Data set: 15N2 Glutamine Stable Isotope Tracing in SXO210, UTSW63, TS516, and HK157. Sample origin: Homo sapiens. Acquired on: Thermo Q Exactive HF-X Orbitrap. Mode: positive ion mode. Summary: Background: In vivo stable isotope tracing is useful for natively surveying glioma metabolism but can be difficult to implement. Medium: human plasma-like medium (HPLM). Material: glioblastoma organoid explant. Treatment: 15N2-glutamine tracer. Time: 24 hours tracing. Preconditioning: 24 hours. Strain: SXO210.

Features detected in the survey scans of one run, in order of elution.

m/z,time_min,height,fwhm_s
228.231,1.16,3.5e5,7
325.199,1.16,3.5e5,10
729.414,1.16,3.2e5,6
219.174,1.16,3.1e5,8
659.981,1.16,2.5e5,6
464.226,1.17,7.7e5,14
512.413,1.17,7.0e5,11
636.429,1.17,6.7e5,11
192.138,1.17,6.6e5,14
299.161,1.17,6.1e5,8
256.226,1.17,6.1e5,12
135.116,1.17,6.1e5,8
839.634,1.17,5.6e5,15
123.116,1.17,5.5e5,25
397.200,1.17,5.2e5,17
576.368,1.17,5.2e5,12
83.049,1.17,4.9e5,9
131.070,1.17,4.4e5,15
593.439,1.17,4.1e5,10
191.179,1.17,4.0e5,14
237.184,1.17,4.0e5,11
446.215,1.17,3.8e5,19
440.357,1.17,2.8e5,42
396.330,1.17,2.7e5,20
448.231,1.19,6.5e5,18
288.180,1.19,5.3e5,14
322.193,1.19,5.2e5,17
644.492,1.19,5.0e5,10
505.310,1.19,5.0e5,17
153.091,1.19,4.8e5,15
295.117,1.19,4.8e5,10
73.065,1.19,4.5e5,15
816.586,1.19,4.3e5,12
220.205,1.19,4.2e5,9
418.219,1.19,4.2e5,8
464.283,1.19,4.0e5,9
553.312,1.19,4.0e5,7
376.305,1.19,3.9e5,11
557.443,1.19,3.4e5,9
254.211,1.19,3.4e5,11
380.335,1.19,3.4e5,11
139.111,1.19,2.7e5,12
111.080,1.21,7.7e5,22
282.141,1.21,6.8e5,17
820.619,1.21,6.6e5,14
772.615,1.21,6.2e5,12
426.429,1.21,6.1e5,18
398.239,1.21,5.9e5,17
804.549,1.21,4.7e5,16
458.310,1.21,3.9e5,16
337.197,1.21,3.8e5,8
322.695,1.21,3.7e5,7
242.211,1.21,3.2e5,11
680.456,1.21,3.2e5,14
179.106,1.21,2.1e5,14
297.132,1.23,8.3e5,16
316.211,1.23,8.1e5,18
431.205,1.23,8.0e5,14
224.185,1.23,7.0e5,9
101.059,1.23,7.0e5,16
175.148,1.23,6.9e5,15
84.619,1.23,5.9e5,7
212.164,1.23,5.2e5,24
392.291,1.23,4.4e5,20
741.524,1.23,3.8e5,24
211.132,1.23,3.8e5,12
771.606,1.23,3.7e5,18
412.413,1.23,3.6e5,11
318.190,1.23,3.5e5,20
95.049,1.23,3.3e5,18
87.044,1.23,3.0e5,15
754.535,1.23,2.7e5,20
336.201,1.23,2.7e5,17
823.640,1.23,2.5e5,10
770.562,1.25,8.2e5,24
730.572,1.25,7.2e5,26
744.587,1.25,7.0e5,20
837.530,1.25,4.9e5,19
384.382,1.25,4.5e5,9
745.555,1.25,4.4e5,24
109.064,1.25,3.7e5,17
762.543,1.25,3.5e5,20
181.122,1.25,3.4e5,20
266.151,1.25,3.3e5,8
469.181,1.25,2.9e5,14
72.081,1.25,2.8e5,10
127.075,1.25,2.7e5,10
824.650,1.25,2.6e5,15
300.469,1.25,2.3e5,24
840.637,1.25,1.9e5,8
688.498,1.27,7.2e5,16
214.179,1.27,5.1e5,22
361.273,1.27,4.3e5,22
590.388,1.27,3.2e5,20
85.065,1.27,2.0e5,11
324.200,1.27,2.0e5,19
611.537,1.29,8.3e5,24
794.566,1.29,7.2e5,20
772.523,1.29,7.1e5,14
370.367,1.29,6.5e5,16
720.588,1.29,6.2e5,8
772.619,1.29,5.9e5,26
832.582,1.29,5.6e5,20
229.140,1.29,5.1e5,11
267.158,1.29,4.9e5,18
790.572,1.29,4.7e5,12
729.560,1.29,4.6e5,15
372.346,1.29,4.6e5,19
719.576,1.29,4.4e5,22
430.193,1.29,4.1e5,14
806.602,1.29,3.3e5,23
414.284,1.29,3.1e5,11
790.513,1.29,3.1e5,20
410.237,1.29,3.0e5,10
742.573,1.29,2.2e5,24
401.260,1.29,2.0e5,16
747.571,1.31,8.0e5,28
740.521,1.31,7.9e5,20
814.629,1.31,7.9e5,11
770.603,1.31,7.3e5,18
822.634,1.31,7.3e5,12
80.049,1.31,6.9e5,17
346.221,1.31,6.9e5,14
726.541,1.31,6.8e5,19
764.520,1.31,6.7e5,19
757.555,1.31,6.4e5,19
398.398,1.31,5.6e5,19
356.351,1.31,5.3e5,17
793.555,1.31,5.3e5,19
797.587,1.31,4.9e5,19
772.582,1.31,4.7e5,17
720.552,1.31,4.5e5,24
273.166,1.31,4.5e5,7
328.320,1.31,4.3e5,22
141.091,1.31,3.5e5,18
183.101,1.31,3.2e5,12
195.137,1.31,3.0e5,25
716.555,1.31,2.9e5,25
760.195,1.31,2.7e5,23
798.630,1.31,2.4e5,16
242.174,1.33,4.1e5,16
299.161,1.33,4.0e5,11
169.085,1.33,3.7e5,15
674.481,1.33,3.6e5,14
764.600,1.33,3.6e5,20
139.075,1.33,3.1e5,23
774.631,1.33,3.0e5,14
342.336,1.33,2.9e5,18
472.274,1.33,2.7e5,16
467.300,1.33,2.4e5,18
795.571,1.34,3.1e5,19
441.768,1.34,1.8e5,17
790.536,1.36,4.9e5,19
454.460,1.36,4.4e5,23
155.106,1.38,6.4e5,12
352.196,1.38,2.6e5,11
721.555,1.38,2.5e5,14
125.059,1.38,2.4e5,7
136.021,1.38,2.2e5,32
83.616,1.38,1.7e5,10
728.557,1.40,6.9e5,24
293.692,1.40,5.9e5,17
193.143,1.40,4.9e5,15
215.125,1.40,4.2e5,10
412.765,1.40,4.0e5,11
314.341,1.40,3.2e5,25
423.274,1.40,3.2e5,17
225.159,1.40,3.1e5,9
971.672,1.40,3.0e5,17
660.466,1.40,2.8e5,15
101.071,1.40,1.6e5,9
608.382,1.42,6.2e5,15
198.148,1.42,5.6e5,26
702.541,1.42,4.9e5,24
521.334,1.42,4.6e5,23
652.409,1.42,3.9e5,15
210.169,1.42,3.6e5,10
742.534,1.42,3.6e5,18
186.148,1.42,3.4e5,11
114.066,1.44,5.1e5,15
287.080,1.44,4.9e5,17
190.144,1.44,3.0e5,31
812.670,1.44,3.0e5,38
721.593,1.44,2.4e5,20
696.435,1.44,2.4e5,22
311.183,1.44,2.2e5,6
446.118,1.44,1.6e5,7
174.148,1.46,8.0e5,16
823.638,1.46,2.6e5,8
764.555,1.46,2.0e5,8
804.587,1.46,1.5e5,9
564.356,1.48,8.3e5,19
156.138,1.48,6.0e5,16
72.081,1.48,1.9e5,7
609.387,1.48,1.5e5,6
94.065,1.48,1.4e5,11
719.540,1.50,4.9e5,24
363.260,1.50,3.7e5,24
429.087,1.50,1.8e5,22
314.179,1.50,1.8e5,13
770.566,1.52,5.9e5,7
377.228,1.52,2.8e5,19
279.092,1.52,2.5e5,14
258.169,1.52,2.0e5,22
510.450,1.52,1.9e5,23
799.667,1.52,1.6e5,24
84.044,1.52,1.5e5,8
475.262,1.52,1.3e5,16
371.226,1.53,6.4e5,19
433.282,1.53,4.5e5,16
186.112,1.53,3.8e5,16
179.127,1.53,2.3e5,11
76.039,1.53,2.0e5,38
533.338,1.53,1.4e5,11
508.435,1.53,1.2e5,10
734.622,1.55,8.1e5,27
811.666,1.55,5.3e5,25
283.056,1.55,2.6e5,13
415.253,1.55,2.5e5,18
708.542,1.55,1.9e5,10
447.240,1.55,1.4e5,21
393.208,1.55,1.2e5,11
787.666,1.57,6.2e5,22
284.177,1.57,5.5e5,9
81.288,1.57,4.8e5,25
286.309,1.57,4.8e5,16
321.130,1.57,3.5e5,9
349.182,1.57,2.7e5,16
269.040,1.57,1.9e5,14
288.288,1.57,1.8e5,14
365.155,1.57,1.8e5,6
136.061,1.57,1.7e5,32
909.544,1.57,1.5e5,23
759.635,1.59,5.1e5,32
305.156,1.59,4.9e5,17
725.554,1.59,3.3e5,27
124.999,1.59,2.5e5,17
463.145,1.59,2.0e5,44
112.075,1.59,1.5e5,7
223.063,1.59,1.4e5,40
159.112,1.59,1.2e5,14
116.070,1.61,3.3e5,28
652.535,1.61,1.9e5,17
446.236,1.63,8.1e5,21
290.268,1.63,6.1e5,24
345.230,1.63,5.8e5,15
484.787,1.63,3.9e5,14
655.564,1.63,3.6e5,18
445.288,1.63,2.3e5,35
151.096,1.63,1.9e5,8
146.117,1.63,1.8e5,11
464.142,1.63,1.4e5,9
504.403,1.65,8.1e5,24
225.242,1.65,5.1e5,7
245.081,1.65,3.1e5,17
160.133,1.65,3.1e5,9
259.282,1.65,2.7e5,27
785.650,1.65,2.5e5,22
746.624,1.65,2.2e5,27
632.435,1.65,2.0e5,7
413.267,1.65,2.0e5,11
526.430,1.65,1.7e5,7
185.128,1.65,1.3e5,9
277.104,1.67,7.3e5,13
815.697,1.67,6.5e5,33
480.403,1.67,4.9e5,22
167.106,1.67,3.8e5,30
479.391,1.67,2.3e5,26
255.158,1.67,1.8e5,14
356.206,1.67,1.5e5,21
689.557,1.69,7.4e5,31
603.532,1.69,7.1e5,18
904.589,1.69,7.0e5,19
81.288,1.69,6.9e5,19
482.419,1.69,6.8e5,24
887.561,1.69,5.6e5,18
754.572,1.69,5.5e5,18
701.556,1.69,4.3e5,24
651.532,1.69,4.3e5,18
653.548,1.69,4.3e5,17
302.268,1.69,4.0e5,21
300.288,1.69,3.8e5,48
191.091,1.69,3.8e5,8
625.517,1.69,3.0e5,19
485.288,1.69,2.8e5,17
656.568,1.69,2.5e5,19
441.376,1.69,1.6e5,25
227.127,1.69,1.4e5,7
291.271,1.69,1.4e5,15
470.367,1.69,1.3e5,7
213.098,1.71,8.4e5,32
745.619,1.71,6.3e5,30
675.541,1.71,6.3e5,23
274.273,1.71,4.6e5,16
599.502,1.71,3.5e5,21
601.517,1.71,2.0e5,13
558.419,1.71,1.2e5,11
133.085,1.72,5.3e5,15
477.375,1.72,4.0e5,23
816.700,1.72,3.6e5,25
143.117,1.72,3.3e5,11
513.789,1.72,2.9e5,18
336.192,1.72,2.1e5,44
500.372,1.72,1.8e5,15
631.564,1.72,1.8e5,13
237.159,1.72,1.4e5,18
140.010,1.72,1.3e5,8
544.367,1.72,1.2e5,10
172.096,1.74,6.6e5,14
474.356,1.74,4.2e5,23
177.111,1.74,3.6e5,11
355.411,1.74,2.5e5,18
172.152,1.74,2.0e5,55
117.102,1.74,1.7e5,24
257.149,1.74,1.1e5,13
478.387,1.76,6.2e5,24
233.078,1.76,5.2e5,8
577.517,1.76,4.5e5,18
753.586,1.76,3.6e5,34
442.387,1.76,3.0e5,27
219.174,1.76,2.3e5,21
654.551,1.76,2.3e5,18
388.226,1.76,1.7e5,16
133.105,1.76,1.1e5,17
272.257,1.78,6.4e5,25
604.536,1.78,3.3e5,16
472.340,1.78,2.7e5,22
138.060,1.78,2.3e5,9
134.071,1.78,2.1e5,17
719.595,1.78,2.0e5,6
452.393,1.78,1.1e5,10
839.560,1.80,6.3e5,18
138.088,1.80,2.4e5,10
72.081,1.80,1.9e5,18
481.407,1.80,1.4e5,16
419.314,1.80,1.4e5,14
788.541,1.82,5.4e5,16
146.081,1.82,2.4e5,27
138.121,1.82,2.3e5,14
458.409,1.82,1.8e5,28
132.076,1.82,1.6e5,19
458.346,1.82,1.6e5,57
151.032,1.84,6.5e5,14
440.372,1.84,5.4e5,23
461.284,1.84,4.7e5,39
74.097,1.84,2.9e5,28
138.087,1.84,2.7e5,7
369.298,1.84,2.5e5,24
129.102,1.84,2.4e5,8
272.149,1.84,2.4e5,9
548.289,1.84,2.2e5,13
81.988,1.84,2.1e5,9
438.377,1.84,2.1e5,16
94.065,1.84,1.6e5,9
107.093,1.84,1.6e5,19
77.812,1.84,1.5e5,6
456.315,1.84,1.2e5,13
273.261,1.84,1.1e5,15
77.857,1.84,1.0e5,21
167.100,1.86,2.0e5,9
123.055,1.86,1.5e5,9
332.169,1.88,8.3e5,15
299.349,1.88,4.6e5,16
504.263,1.88,3.4e5,13
158.153,1.88,2.3e5,14
107.092,1.88,2.1e5,25
78.173,1.88,2.1e5,35
143.081,1.88,1.7e5,8
284.221,1.88,1.5e5,7
209.153,1.88,1.4e5,11
138.062,1.88,1.4e5,10
522.595,1.88,1.3e5,17
192.159,1.90,3.3e5,21
399.357,1.90,2.8e5,15
123.080,1.90,1.6e5,21
604.367,1.90,1.5e5,13
215.977,1.90,1.4e5,6
576.409,1.90,1.4e5,17
270.314,1.91,4.5e5,18
607.554,1.91,1.9e5,25
233.149,1.91,1.5e5,13
415.359,1.93,3.4e5,23
295.102,1.93,2.0e5,16
428.395,1.93,2.0e5,11
426.190,1.93,1.4e5,11
300.681,1.95,2.3e5,16
329.315,1.95,1.7e5,23
106.589,1.95,1.2e5,15
782.602,1.95,1.2e5,8
368.263,1.95,1.1e5,9
428.390,1.97,3.9e5,14
246.242,1.97,1.6e5,13
110.060,1.97,1.4e5,8
206.138,1.97,1.1e5,15
282.278,1.99,4.6e5,17
431.381,1.99,2.7e5,22
352.131,1.99,1.9e5,14
124.075,1.99,1.8e5,34
423.181,1.99,1.8e5,27
367.283,1.99,1.2e5,13
